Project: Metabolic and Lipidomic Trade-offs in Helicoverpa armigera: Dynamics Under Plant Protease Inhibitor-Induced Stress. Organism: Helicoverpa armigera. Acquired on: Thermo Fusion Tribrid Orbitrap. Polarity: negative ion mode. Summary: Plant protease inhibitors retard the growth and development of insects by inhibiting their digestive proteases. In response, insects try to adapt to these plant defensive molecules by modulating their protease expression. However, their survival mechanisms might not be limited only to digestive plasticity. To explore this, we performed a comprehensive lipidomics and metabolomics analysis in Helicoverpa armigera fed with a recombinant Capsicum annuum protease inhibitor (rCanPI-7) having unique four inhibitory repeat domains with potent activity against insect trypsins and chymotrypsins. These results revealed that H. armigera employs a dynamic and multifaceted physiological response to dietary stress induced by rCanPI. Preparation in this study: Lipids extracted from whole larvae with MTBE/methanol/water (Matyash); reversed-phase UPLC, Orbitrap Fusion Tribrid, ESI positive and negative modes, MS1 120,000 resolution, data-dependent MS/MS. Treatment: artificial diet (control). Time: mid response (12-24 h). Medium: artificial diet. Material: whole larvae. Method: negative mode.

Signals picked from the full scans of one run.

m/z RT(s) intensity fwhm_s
714.2900 466 1.1e4 23
646.3021 466 1.1e4 21
917.2349 466 1.0e4 16
781.2604 466 9.7e3 30
527.2752 466 9.6e3 16
849.2480 466 9.5e3 28
775.5334 466 8.3e3 37
1031.2188 466 8.1e3 30
862.5826 467 3.6e4 34
553.3209 467 3.4e4 25
705.5331 467 3.3e4 16
772.5159 467 2.5e4 75
1105.2231 467 2.3e4 32
493.3091 467 1.5e4 16
827.2575 467 1.5e4 25
1173.2112 467 1.4e4 28
1099.2065 467 8.1e3 27
578.3137 469 4.0e4 34
823.2450 469 3.0e4 32
1081.4628 469 1.4e4 82
493.3029 469 8.8e3 21
985.2230 469 8.4e3 14
858.5512 471 6.3e4 18
1095.1946 471 1.2e4 28
840.5060 471 1.1e4 60
494.3593 473 4.5e4 20
770.4998 473 1.9e4 37
929.5792 473 1.6e4 12
1091.5776 475 3.3e4 14
1013.4754 475 2.6e4 68
1149.4502 475 1.1e4 75
967.5714 476 6.9e4 14
840.5402 476 5.0e4 25
589.3898 476 4.9e4 14
701.4279 476 4.7e4 12
994.5907 476 1.8e4 11
836.5668 476 1.7e4 16
910.5437 476 1.6e4 20
569.4789 476 1.1e4 14
539.4322 476 1.0e4 60
978.5311 476 9.1e3 25
550.3888 476 8.1e3 25
826.4673 478 4.1e4 23
579.3609 478 3.5e4 12
657.4856 478 1.4e4 28
1045.5872 478 1.1e4 12
459.3272 478 1.0e4 11
754.5040 480 3.2e4 28
752.4878 480 2.1e4 25
703.3675 480 1.6e4 16
1106.2265 480 1.2e4 30
579.3177 480 1.1e4 37
606.3797 480 9.0e3 14
1014.4790 482 1.3e4 62
853.4881 482 1.3e4 11
915.5634 482 1.0e4 11
595.4955 483 2.6e4 14
631.4698 483 2.0e4 18
615.4054 483 1.3e4 11
771.5161 485 4.0e4 30
839.5026 485 2.3e4 43
907.4900 485 1.6e4 32
585.4746 485 1.3e4 18
563.3404 485 1.2e4 23
975.4768 485 1.1e4 30
728.4875 485 8.7e3 12
1163.1820 485 8.6e3 37
619.4696 485 8.5e3 12
651.4959 487 8.8e3 11
844.8023 487 8.6e3 34
575.4591 489 8.4e3 45
611.4902 491 1.6e4 18
640.8400 492 1.8e4 43
611.3951 492 1.0e4 12
643.8514 492 9.7e3 41
561.2662 494 5.2e4 16
850.8191 494 2.8e4 27
795.4260 494 2.1e4 21
693.4952 494 1.8e4 25
772.8028 494 1.7e4 27
579.8729 494 1.7e4 34
931.4006 494 1.4e4 27
459.8842 494 1.4e4 30
985.6046 494 1.4e4 11
728.4420 494 1.3e4 28
383.3531 494 8.4e3 20
659.4511 496 5.8e4 27
519.4058 496 3.1e4 20
863.4134 496 1.8e4 25
928.8356 496 1.4e4 25
355.2855 496 9.1e3 18
736.4929 496 8.7e3 20
649.4223 496 8.7e3 23
798.8046 496 8.2e3 16
860.8479 498 3.1e4 32
683.5010 498 2.8e4 14
745.4995 498 1.8e4 14
708.8275 498 1.6e4 37
730.8171 498 1.4e4 27
609.3929 498 1.2e4 9
